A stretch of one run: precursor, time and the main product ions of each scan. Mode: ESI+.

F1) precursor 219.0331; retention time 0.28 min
101.9747:20 112.9781:22 124.9965:22 130.0030:21 163.1950:20 174.9967:24 176.0355:25 177.0033:18 179.0372:19 191.0433:29 200.0449:100 203.1213:21 217.1006:19 217.2016:18

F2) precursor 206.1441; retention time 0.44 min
125.9861:70 128.9474:44 137.9654:90 140.9926:100 145.1224:86 145.9363:60 186.9541:68 189.0142:90

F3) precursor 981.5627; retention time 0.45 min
206.1329:46 241.0610:67 525.0599:53 545.0194:51 551.8380:43 556.8845:40 823.6255:41 833.1913:41 850.8799:46 852.0821:40 921.9987:70 922.0311:100 923.1537:43 926.1554:44

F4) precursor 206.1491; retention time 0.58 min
111.0674:15 118.0661:45 132.0793:16 144.0851:18 145.0808:16 145.0949:20 146.0579:40 151.1143:22 168.0042:17 171.0644:20 188.0060:18 188.0690:100 188.1288:15 189.0820:20

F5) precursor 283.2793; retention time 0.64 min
119.0806:80 129.9483:100 151.9866:94 153.0237:76 160.9980:90 168.0687:80 181.0531:80 181.9916:80 200.1735:88 225.1060:74 247.2494:82 262.9467:71 265.1847:96 281.2559:86

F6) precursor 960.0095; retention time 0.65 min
110.0233:85 317.9599:79 352.1219:75 610.3630:88 789.9197:85 832.0773:79 838.9920:79 847.6901:77 865.6073:73 869.9867:50 878.5723:100 899.0416:65 916.5505:67 958.0161:56

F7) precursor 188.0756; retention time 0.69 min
91.0535:30 96.8593:30 111.8616:46 117.8760:31 118.0630:29 145.9314:31 146.0625:55 153.0925:33 155.1208:34 165.9827:33 166.9815:35 170.0082:53 170.9732:55 188.0720:100

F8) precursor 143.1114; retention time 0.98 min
100.9482:62 107.0503:49 107.0851:69 121.0366:53 121.9118:68 125.0943:100 139.9879:53

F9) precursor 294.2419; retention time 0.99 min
108.0803:52 111.0445:58 158.9893:55 160.1316:72 161.0536:56 174.0553:67 184.9407:70 223.0446:81 233.0822:84 235.1041:55 238.9832:56 258.0708:100 278.1174:56 292.2623:62

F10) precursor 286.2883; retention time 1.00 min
95.0833:67 145.0529:97 160.1758:56 168.0687:61 173.9843:61 195.1790:81 230.0174:70 239.0292:75 239.0815:77 241.0179:69 243.2352:66 257.2369:100 263.0033:59 284.1599:81

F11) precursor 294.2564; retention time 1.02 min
142.1340:82 152.9695:61 160.1309:76 161.1420:46 197.0462:54 209.1239:45 235.0551:100 236.0631:42 253.0535:62 257.0774:74 272.9310:53 277.1192:55 292.2145:54 292.2996:41

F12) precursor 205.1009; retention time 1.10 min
115.0539:17 117.0556:13 118.0655:22 119.0697:11 132.0809:13 143.0728:12 145.0817:11 146.0614:12 170.0561:10 171.0645:12 188.0684:100 189.0718:15 198.0869:16 205.0972:38

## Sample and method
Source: Homo sapiens
Acquired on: maXis
Method: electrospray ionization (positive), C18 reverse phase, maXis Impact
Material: skin swab
Extract: ethanol-water (1:1)
Clinical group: healthy
Project: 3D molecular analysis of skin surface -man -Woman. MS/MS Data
